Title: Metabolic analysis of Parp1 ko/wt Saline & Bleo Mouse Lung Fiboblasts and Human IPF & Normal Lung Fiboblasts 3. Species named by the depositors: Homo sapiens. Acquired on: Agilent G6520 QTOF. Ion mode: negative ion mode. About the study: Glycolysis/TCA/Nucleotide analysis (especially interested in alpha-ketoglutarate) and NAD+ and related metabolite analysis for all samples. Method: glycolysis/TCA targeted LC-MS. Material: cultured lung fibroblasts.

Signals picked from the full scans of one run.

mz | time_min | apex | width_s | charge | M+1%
339.032 | 30.80 | 6.3e2 | 5 | - | -
994.029 | 30.80 | 5.9e2 | 93 | - | -
276.931 | 30.80 | 4.9e2 | 7 | - | -
757.979 | 30.80 | 4.8e2 | 35 | - | -
274.051 | 30.82 | 6.7e2 | 34 | - | -
608.104 | 30.82 | 5.2e2 | 8 | - | -
941.002 | 30.83 | 7.4e2 | 72 | - | -
176.893 | 30.83 | 5.7e2 | 37 | - | -
305.023 | 30.83 | 4.8e2 | 6 | - | -
136.891 | 30.85 | 1.3e3 | 144 | - | -
423.088 | 30.85 | 5.9e2 | 21 | - | -
593.972 | 30.85 | 5.1e2 | 8 | - | -
121.031 | 30.87 | 1.1e3 | 113 | - | -
257.926 | 30.87 | 5.9e2 | 46 | - | -
715.973 | 30.87 | 5.3e2 | 21 | - | -
262.061 | 30.87 | 5.3e2 | 10 | - | -
271.083 | 30.87 | 5.2e2 | 9 | - | -
234.002 | 30.87 | 5.0e2 | 8 | - | -
209.067 | 30.88 | 6.1e2 | 26 | - | -
248.042 | 30.90 | 1.2e3 | 57 | - | -
150.933 | 30.90 | 7.0e2 | 69 | - | -
693.970 | 30.92 | 7.7e2 | 162 | - | -
982.292 | 30.92 | 7.0e2 | 11 | - | -
269.243 | 30.92 | 5.5e2 | 27 | - | -
208.070 | 30.93 | 1.3e3 | 61 | - | -
351.221 | 30.93 | 5.3e2 | 14 | - | -
269.247 | 30.95 | 6.6e2 | 27 | - | -
292.888 | 30.95 | 5.2e2 | 16 | - | -
180.999 | 30.97 | 6.3e2 | 17 | - | -
174.984 | 30.97 | 5.4e2 | 8 | - | -
608.105 | 30.97 | 5.0e2 | 6 | - | -
449.097 | 30.98 | 5.5e2 | 81 | - | -
388.823 | 30.98 | 5.1e2 | 8 | - | -
347.008 | 31.00 | 5.0e2 | 20 | - | -
196.903 | 31.00 | 4.8e2 | 21 | - | -
174.953 | 31.02 | 9.4e2 | 21 | - | -
856.985 | 31.02 | 9.2e2 | 10 | - | -
195.908 | 31.02 | 5.4e2 | 7 | - | -
151.053 | 31.03 | 5.5e2 | 6 | - | -
1008.005 | 31.05 | 1.0e3 | 79 | - | -
1031.020 | 31.05 | 9.3e2 | 17 | - | -
978.975 | 31.05 | 8.5e2 | 83 | - | -
174.988 | 31.05 | 8.3e2 | 24 | - | -
155.946 | 31.07 | 5.5e2 | 29 | - | -
1036.056 | 31.07 | 4.8e2 | 12 | - | -
999.016 | 31.08 | 5.1e2 | 27 | - | -
171.102 | 31.13 | 8.7e2 | 17 | - | -
271.089 | 31.13 | 5.4e2 | 11 | - | -
250.978 | 31.13 | 4.8e2 | 27 | - | -
314.903 | 31.15 | 6.5e2 | 19 | - | -
357.929 | 31.17 | 6.6e2 | 32 | - | -
608.106 | 31.17 | 6.5e2 | 12 | - | -
347.005 | 31.17 | 5.9e2 | 9 | - | -
715.972 | 31.17 | 5.3e2 | 14 | - | -
211.058 | 31.17 | 4.9e2 | 9 | - | -
1034.990 | 31.18 | 8.1e2 | 36 | - | -
249.974 | 31.18 | 6.7e2 | 54 | - | -
796.020 | 31.18 | 6.3e2 | 86 | - | -
262.060 | 31.18 | 5.2e2 | 12 | - | -
223.023 | 31.18 | 4.9e2 | 10 | - | -
265.148 | 31.20 | 6.8e2 | 18 | - | -
271.083 | 31.20 | 6.4e2 | 39 | - | -
352.851 | 31.20 | 5.2e2 | 18 | - | -
593.980 | 31.22 | 6.0e2 | 21 | - | -
286.102 | 31.22 | 5.1e2 | 32 | - | -
171.099 | 31.23 | 9.4e2 | 7 | - | -
416.087 | 31.23 | 6.1e2 | 7 | - | -
728.994 | 31.28 | 1.1e3 | 87 | - | -
325.016 | 31.28 | 6.7e2 | 16 | - | -
257.922 | 31.28 | 6.1e2 | 26 | - | -
897.018 | 31.28 | 5.3e2 | 25 | - | -
183.003 | 31.28 | 4.9e2 | 9 | - | -
292.890 | 31.28 | 4.8e2 | 8 | - | -
332.916 | 31.30 | 6.3e2 | 13 | - | -
312.904 | 31.32 | 1.1e3 | 12 | - | -
209.934 | 31.32 | 8.2e2 | 53 | - | -
158.080 | 31.32 | 5.5e2 | 27 | - | -
195.032 | 31.32 | 5.1e2 | 17 | - | -
725.515 | 31.33 | 5.1e2 | 26 | - | -
253.215 | 31.35 | 8.5e2 | 14 | - | -
259.916 | 31.35 | 5.3e2 | 9 | - | -
234.922 | 31.37 | 8.3e2 | 26 | - | -
177.037 | 31.37 | 7.7e2 | 22 | - | -
969.001 | 31.37 | 7.2e2 | 78 | - | -
271.154 | 31.37 | 5.6e2 | 13 | - | -
285.045 | 31.37 | 5.0e2 | 7 | - | -
130.085 | 31.38 | 6.8e2 | 25 | - | -
176.986 | 31.38 | 6.7e2 | 27 | - | -
715.979 | 31.38 | 6.1e2 | 15 | - | -
828.987 | 31.38 | 5.0e2 | 43 | - | -
273.883 | 31.38 | 4.8e2 | 40 | - | -
350.861 | 31.38 | 4.7e2 | 30 | - | -
856.979 | 31.40 | 1.3e3 | 177 | - | -
272.883 | 31.40 | 1.0e3 | 11 | - | -
263.050 | 31.40 | 7.7e2 | 5 | - | -
1046.003 | 31.40 | 6.7e2 | 113 | - | -
940.995 | 31.40 | 6.5e2 | 8 | - | -
211.063 | 31.40 | 6.0e2 | 20 | - | -
715.966 | 31.40 | 5.8e2 | 11 | - | -
1005.014 | 31.40 | 4.8e2 | 7 | - | -
136.934 | 31.41 | 8.5e2 | 36 | - | -
196.903 | 31.41 | 7.9e2 | 20 | - | -
299.002 | 31.41 | 7.3e2 | 20 | - | -
269.247 | 31.41 | 6.8e2 | 15 | - | -
884.006 | 31.41 | 6.6e2 | 36 | - | -
329.092 | 31.41 | 5.7e2 | 21 | - | -
152.934 | 31.43 | 4.9e2 | 13 | - | -
325.018 | 31.45 | 7.4e2 | 14 | - | -
116.928 | 31.45 | 7.2e2 | 66 | - | -
249.972 | 31.45 | 5.5e2 | 14 | - | -
340.995 | 31.45 | 4.9e2 | 7 | - | -
293.177 | 31.46 | 7.9e2 | 23 | - | -
257.927 | 31.46 | 6.9e2 | 12 | - | -
113.021 | 31.46 | 5.1e2 | 32 | - | -
435.082 | 31.48 | 1.1e3 | 94 | - | -
417.073 | 31.50 | 8.2e2 | 94 | - | -
305.018 | 31.50 | 7.4e2 | 29 | - | -
608.098 | 31.50 | 5.5e2 | 13 | - | -
271.158 | 31.50 | 5.1e2 | 9 | - | -
263.053 | 31.51 | 9.4e2 | 24 | - | -
234.004 | 31.51 | 5.6e2 | 8 | - | -
265.149 | 31.55 | 6.8e2 | 7 | - | -
199.166 | 31.55 | 6.4e2 | 8 | - | -
312.905 | 31.56 | 1.0e3 | 9 | - | -
780.025 | 31.56 | 7.7e2 | 15 | - | -
316.063 | 31.56 | 6.2e2 | 21 | - | -
135.892 | 31.56 | 4.9e2 | 4 | - | -
1080.005 | 31.58 | 5.8e2 | 41 | - | -
269.245 | 31.58 | 5.7e2 | 23 | - | -
989.011 | 31.58 | 4.7e2 | 8 | - | -
284.270 | 31.60 | 1.0e3 | 9 | - | -
978.983 | 31.60 | 7.9e2 | 9 | - | -
288.910 | 31.61 | 1.1e3 | 20 | - | -
364.887 | 31.61 | 6.1e2 | 31 | - | -
279.230 | 31.61 | 5.3e2 | 5 | - | -
757.976 | 31.63 | 6.2e2 | 62 | - | -
339.031 | 31.63 | 6.1e2 | 37 | - | -
287.913 | 31.63 | 4.7e2 | 8 | - | -
174.954 | 31.65 | 8.4e2 | 64 | - | -
715.970 | 31.65 | 6.1e2 | 67 | - | -
259.920 | 31.65 | 5.7e2 | 22 | - | -
265.145 | 31.65 | 5.2e2 | 20 | - | -
199.169 | 31.66 | 9.7e2 | 22 | - | -
121.032 | 31.66 | 9.7e2 | 14 | - | -
305.014 | 31.68 | 5.0e2 | 6 | - | -
272.884 | 31.70 | 1.1e3 | 19 | - | -
195.040 | 31.70 | 4.8e2 | 17 | - | -
253.214 | 31.71 | 9.2e2 | 7 | - | -
176.985 | 31.71 | 7.3e2 | 13 | - | -
227.199 | 31.73 | 1.1e3 | 9 | - | -
174.990 | 31.73 | 7.6e2 | 12 | - | -
332.908 | 31.73 | 5.8e2 | 14 | - | -
249.972 | 31.75 | 7.0e2 | 29 | - | -
183.004 | 31.75 | 5.0e2 | 60 | - | -
227.202 | 31.76 | 1.3e3 | 18 | - | -
1008.006 | 31.76 | 9.9e2 | 44 | - | -
298.996 | 31.76 | 6.3e2 | 8 | - | -
469.943 | 31.76 | 5.5e2 | 10 | - | -
757.985 | 31.76 | 4.8e2 | 8 | - | -
780.030 | 31.78 | 6.0e2 | 8 | - | -
129.092 | 31.80 | 9.2e2 | 9 | - | -
274.051 | 31.80 | 7.9e2 | 12 | - | -
312.908 | 31.81 | 1.2e3 | 43 | - | -
234.920 | 31.81 | 7.6e2 | 20 | - | -
276.931 | 31.81 | 5.2e2 | 6 | - | -
176.988 | 31.83 | 8.1e2 | 14 | - | -
233.925 | 31.83 | 7.7e2 | 28 | - | -
271.156 | 31.83 | 6.3e2 | 30 | - | -
310.899 | 31.83 | 6.1e2 | 17 | - | -
314.904 | 31.83 | 5.4e2 | 22 | - | -
293.178 | 31.85 | 7.7e2 | 13 | - | -
271.083 | 31.85 | 6.1e2 | 22 | - | -
339.025 | 31.85 | 5.8e2 | 6 | - | -
235.179 | 31.86 | 1.1e3 | 32 | - | -
138.018 | 31.86 | 8.6e2 | 29 | - | -
136.936 | 31.86 | 7.4e2 | 9 | - | -
357.933 | 31.86 | 5.7e2 | 15 | - | -
884.000 | 31.86 | 5.6e2 | 11 | - | -
1010.024 | 31.86 | 4.9e2 | 8 | - | -
209.071 | 31.88 | 7.3e2 | 12 | - | -
325.182 | 31.88 | 5.5e2 | 26 | - | -
858.975 | 31.88 | 5.2e2 | 43 | - | -
152.933 | 31.88 | 5.2e2 | 21 | - | -
780.021 | 31.91 | 9.1e2 | 17 | - | -
151.054 | 31.91 | 7.1e2 | 7 | - | -
116.071 | 31.91 | 6.2e2 | 14 | - | -
828.987 | 31.91 | 6.1e2 | 22 | - | -
984.992 | 31.91 | 4.7e2 | 13 | - | -
299.005 | 31.93 | 6.4e2 | 20 | - | -
272.881 | 31.95 | 1.2e3 | 9 | - | -
130.087 | 31.95 | 5.9e2 | 36 | - | -
314.910 | 31.95 | 5.4e2 | 19 | - | -
225.079 | 31.96 | 5.3e2 | 7 | - | -
171.102 | 31.99 | 9.1e2 | 10 | - | -
941.001 | 31.99 | 9.0e2 | 44 | - | -
234.921 | 32.01 | 7.7e2 | 90 | - | -
274.055 | 32.01 | 6.6e2 | 9 | - | -
1008.013 | 32.03 | 8.7e2 | 18 | - | -
984.978 | 32.03 | 4.9e2 | 10 | - | -
339.027 | 32.06 | 7.2e2 | 15 | - | -
233.921 | 32.08 | 6.4e2 | 7 | - | -
287.911 | 32.08 | 5.8e2 | 15 | - | -
196.902 | 32.08 | 5.4e2 | 30 | - | -
265.145 | 32.09 | 6.4e2 | 29 | - | -
347.009 | 32.09 | 5.5e2 | 53 | - | -
135.893 | 32.09 | 5.3e2 | 30 | - | -
121.031 | 32.11 | 1.1e3 | 68 | - | -
257.926 | 32.11 | 6.4e2 | 32 | - | -
176.987 | 32.13 | 6.7e2 | 13 | - | -
269.247 | 32.13 | 6.3e2 | 5 | - | -
357.928 | 32.13 | 5.8e2 | 12 | - | -
293.177 | 32.14 | 7.6e2 | 17 | - | -
305.016 | 32.14 | 6.4e2 | 17 | - | -
262.062 | 32.16 | 5.7e2 | 12 | - | -
92.927 | 32.16 | 4.7e2 | 16 | - | -
116.072 | 32.18 | 6.5e2 | 8 | - | -
151.048 | 32.18 | 4.9e2 | 19 | - | -
325.017 | 32.19 | 7.4e2 | 21 | - | -
271.087 | 32.19 | 5.5e2 | 9 | - | -
263.053 | 32.23 | 1.1e3 | 38 | - | -
271.153 | 32.23 | 5.7e2 | 10 | - | -
780.027 | 32.24 | 7.7e2 | 24 | - | -
387.017 | 32.24 | 5.0e2 | 11 | - | -
856.985 | 32.26 | 1.0e3 | 8 | - | -
941.007 | 32.26 | 8.9e2 | 15 | - | -
897.018 | 32.26 | 6.9e2 | 53 | - | -
435.082 | 32.28 | 1.2e3 | 88 | - | -
1008.003 | 32.28 | 9.1e2 | 6 | - | -
796.017 | 32.28 | 7.0e2 | 44 | - | -
357.930 | 32.28 | 5.6e2 | 9 | - | -
223.020 | 32.28 | 5.6e2 | 14 | - | -
152.933 | 32.31 | 7.0e2 | 7 | - | -
248.042 | 32.33 | 1.1e3 | 82 | - | -
1006.975 | 32.33 | 5.1e2 | 21 | - | -
171.101 | 32.34 | 8.9e2 | 48 | - | -
884.006 | 32.34 | 6.6e2 | 53 | - | -
150.934 | 32.36 | 8.5e2 | 19 | - | -
269.241 | 32.36 | 6.3e2 | 17 | - | -
225.078 | 32.38 | 6.2e2 | 17 | - | -
469.941 | 32.38 | 5.1e2 | 16 | - | -
211.064 | 32.38 | 4.9e2 | 19 | - | -
187.098 | 32.38 | 4.9e2 | 15 | - | -
176.990 | 32.39 | 8.9e2 | 10 | - | -
1008.001 | 32.39 | 8.1e2 | 12 | - | -
608.098 | 32.39 | 5.3e2 | 19 | - | -
709.942 | 32.39 | 5.2e2 | 50 | - | -
312.906 | 32.41 | 1.2e3 | 21 | 1 | 32
271.080 | 32.41 | 6.3e2 | 9 | - | -
234.924 | 32.43 | 7.6e2 | 17 | - | -
271.085 | 32.43 | 6.0e2 | 30 | - | -
152.933 | 32.43 | 5.8e2 | 5 | - | -
276.927 | 32.43 | 5.8e2 | 8 | - | -
253.218 | 32.44 | 9.9e2 | 12 | - | -
199.168 | 32.44 | 7.5e2 | 23 | - | -
417.074 | 32.44 | 6.6e2 | 32 | - | -
174.954 | 32.46 | 9.1e2 | 29 | - | -
136.932 | 32.46 | 8.0e2 | 16 | - | -
233.923 | 32.46 | 7.2e2 | 14 | - | -
271.158 | 32.46 | 6.3e2 | 19 | - | -
314.906 | 32.46 | 6.3e2 | 18 | - | -
388.818 | 32.46 | 5.2e2 | 24 | - | -
272.882 | 32.49 | 1.3e3 | 130 | - | -
968.998 | 32.49 | 7.9e2 | 43 | - | -
257.924 | 32.49 | 6.6e2 | 12 | - | -
817.145 | 32.49 | 5.4e2 | 7 | - | -
299.002 | 32.51 | 6.6e2 | 10 | - | -
357.931 | 32.51 | 6.4e2 | 20 | - | -
274.050 | 32.51 | 6.1e2 | 33 | - | -
1034.990 | 32.51 | 5.9e2 | 70 | - | -
999.015 | 32.53 | 7.8e2 | 47 | - | -
181.003 | 32.53 | 5.8e2 | 8 | - | -
799.134 | 32.53 | 5.2e2 | 13 | - | -
183.003 | 32.54 | 5.0e2 | 11 | - | -
311.908 | 32.54 | 5.0e2 | 20 | - | -
286.101 | 32.56 | 6.0e2 | 24 | - | -
235.179 | 32.58 | 1.2e3 | 36 | - | -
608.103 | 32.58 | 6.8e2 | 54 | - | -
196.904 | 32.58 | 6.0e2 | 17 | - | -
209.933 | 32.59 | 8.1e2 | 63 | - | -
234.002 | 32.59 | 5.4e2 | 17 | - | -
257.924 | 32.59 | 5.3e2 | 14 | - | -
292.890 | 32.59 | 5.1e2 | 17 | - | -
129.090 | 32.61 | 1.0e3 | 51 | - | -
279.230 | 32.61 | 6.6e2 | 7 | - | -
1036.058 | 32.61 | 5.4e2 | 20 | - | -
807.982 | 32.62 | 1.0e3 | 6 | - | -
994.029 | 32.62 | 6.8e2 | 44 | - | -
298.998 | 32.62 | 6.6e2 | 8 | - | -
199.169 | 32.64 | 8.4e2 | 53 | - | -
195.902 | 32.64 | 6.9e2 | 15 | - | -
249.975 | 32.66 | 7.0e2 | 24 | - | -
181.000 | 32.66 | 5.3e2 | 9 | - | -
195.028 | 32.67 | 5.0e2 | 10 | - | -
136.934 | 32.69 | 8.1e2 | 55 | - | -
135.894 | 32.71 | 6.5e2 | 34 | - | -
209.070 | 32.71 | 5.6e2 | 4 | - | -
176.896 | 32.72 | 4.8e2 | 35 | - | -
233.925 | 32.74 | 1.0e3 | 37 | - | -
248.040 | 32.74 | 9.5e2 | 9 | - | -
129.092 | 32.74 | 8.2e2 | 22 | - | -
332.913 | 32.74 | 6.4e2 | 21 | - | -
223.021 | 32.74 | 5.8e2 | 18 | - | -
417.071 | 32.76 | 8.0e2 | 15 | - | -
150.934 | 32.77 | 8.9e2 | 14 | - | -
174.988 | 32.77 | 7.8e2 | 6 | - | -
347.007 | 32.77 | 5.4e2 | 13 | - | -
263.052 | 32.79 | 9.8e2 | 45 | - | -
299.002 | 32.79 | 9.0e2 | 49 | - | -
183.006 | 32.79 | 5.5e2 | 9 | - | -
293.178 | 32.81 | 7.5e2 | 14 | - | -
608.097 | 32.81 | 6.6e2 | 19 | 2 | 73
345.090 | 32.81 | 6.0e2 | 8 | - | -
187.096 | 32.84 | 5.5e2 | 13 | - | -
693.972 | 32.86 | 1.2e3 | 5 | - | -
796.020 | 32.86 | 1.0e3 | 15 | - | -
715.976 | 32.86 | 9.5e2 | 11 | - | -
1177.242 | 32.86 | 7.3e2 | 34 | - | -
1043.045 | 32.86 | 7.0e2 | 14 | - | -
984.995 | 32.86 | 6.2e2 | 8 | - | -
1092.142 | 32.86 | 5.8e2 | 5 | - | -
709.934 | 32.86 | 5.1e2 | 7 | - | -
305.015 | 32.87 | 5.4e2 | 12 | - | -
274.048 | 32.87 | 5.3e2 | 18 | - | -
339.033 | 32.87 | 4.7e2 | 7 | - | -
1036.068 | 32.89 | 5.9e2 | 14 | - | -
286.105 | 32.89 | 5.6e2 | 13 | - | -
265.148 | 32.91 | 7.0e2 | 22 | - | -
176.987 | 32.97 | 8.0e2 | 49 | - | -
336.893 | 32.99 | 9.8e2 | 8 | - | -
312.910 | 32.99 | 9.6e2 | 7 | - | -
209.068 | 32.99 | 6.4e2 | 21 | - | -
325.181 | 32.99 | 4.7e2 | 19 | - | -
305.020 | 33.01 | 1.1e3 | 24 | - | -
1090.033 | 33.01 | 9.7e2 | 8 | - | -
253.217 | 33.01 | 9.2e2 | 21 | - | -
1046.006 | 33.01 | 9.1e2 | 59 | - | -
305.242 | 33.01 | 8.1e2 | 8 | - | -
1092.138 | 33.01 | 7.5e2 | 19 | - | -
968.998 | 33.01 | 7.4e2 | 34 | - | -
884.004 | 33.01 | 7.4e2 | 64 | - | -
989.014 | 33.01 | 7.1e2 | 11 | - | -
1034.989 | 33.01 | 6.8e2 | 108 | - | -
387.018 | 33.01 | 6.5e2 | 10 | - | -
249.971 | 33.01 | 6.0e2 | 17 | - | -
1010.016 | 33.01 | 5.9e2 | 24 | - | -
858.977 | 33.01 | 5.9e2 | 46 | - | -
116.970 | 33.02 | 1.2e3 | 70 | - | -
347.009 | 33.02 | 6.6e2 | 16 | - | -
909.995 | 33.04 | 5.0e2 | 13 | - | -
1005.003 | 33.04 | 4.8e2 | 7 | - | -
176.893 | 33.06 | 6.3e2 | 16 | - | -
1036.056 | 33.06 | 5.2e2 | 13 | - | -
135.895 | 33.06 | 5.2e2 | 18 | - | -
195.905 | 33.07 | 7.1e2 | 41 | - | -
183.006 | 33.09 | 7.4e2 | 24 | - | -
152.933 | 33.09 | 7.3e2 | 16 | - | -
303.230 | 33.09 | 6.8e2 | 12 | - | -
785.978 | 33.09 | 6.6e2 | 8 | - | -
962.987 | 33.09 | 5.2e2 | 18 | - | -
187.096 | 33.09 | 4.9e2 | 21 | - | -
269.246 | 33.11 | 6.8e2 | 14 | - | -
121.034 | 33.12 | 1.2e3 | 10 | - | -
151.055 | 33.12 | 1.2e3 | 7 | - | -
262.064 | 33.12 | 1.1e3 | 13 | - | -
174.955 | 33.12 | 7.3e2 | 22 | - | -
150.932 | 33.12 | 6.0e2 | 26 | - | -
715.970 | 33.14 | 8.7e2 | 20 | - | -
173.956 | 33.14 | 7.7e2 | 97 | - | -
223.022 | 33.14 | 6.7e2 | 8 | - | -
757.980 | 33.14 | 6.5e2 | 59 | - | -
195.032 | 33.14 | 5.0e2 | 10 | - | -
984.995 | 33.14 | 4.9e2 | 7 | - | -
999.016 | 33.16 | 7.7e2 | 14 | - | -
274.054 | 33.16 | 6.5e2 | 10 | - | -
174.990 | 33.16 | 6.3e2 | 23 | - | -
259.920 | 33.16 | 5.2e2 | 36 | - | -
211.063 | 33.16 | 5.0e2 | 33 | - | -
286.099 | 33.16 | 4.7e2 | 22 | - | -
340.992 | 33.17 | 6.1e2 | 5 | - | -
350.860 | 33.17 | 4.7e2 | 20 | - | -
276.931 | 33.19 | 5.6e2 | 19 | - | -
209.935 | 33.20 | 6.7e2 | 25 | - | -
225.078 | 33.20 | 6.5e2 | 28 | - | -
352.857 | 33.20 | 4.7e2 | 13 | - | -
263.050 | 33.22 | 8.7e2 | 14 | - | -
311.168 | 33.22 | 7.6e2 | 29 | - | -
171.103 | 33.22 | 7.2e2 | 14 | - | -
305.247 | 33.24 | 1.2e3 | 7 | - | -
469.947 | 33.24 | 1.2e3 | 10 | - | -
1008.004 | 33.24 | 1.2e3 | 93 | - | -
336.896 | 33.24 | 1.1e3 | 37 | - | -
969.007 | 33.24 | 8.8e2 | 7 | - | -
305.015 | 33.24 | 8.3e2 | 17 | - | -
709.942 | 33.24 | 7.2e2 | 27 | - | -
909.994 | 33.24 | 6.6e2 | 13 | - | -
866.997 | 33.24 | 5.9e2 | 11 | 1 | 75
113.020 | 33.24 | 5.8e2 | 19 | - | -
1006.981 | 33.24 | 5.7e2 | 39 | - | -
840.008 | 33.24 | 5.2e2 | 15 | - | -
1010.018 | 33.24 | 4.8e2 | 39 | - | -
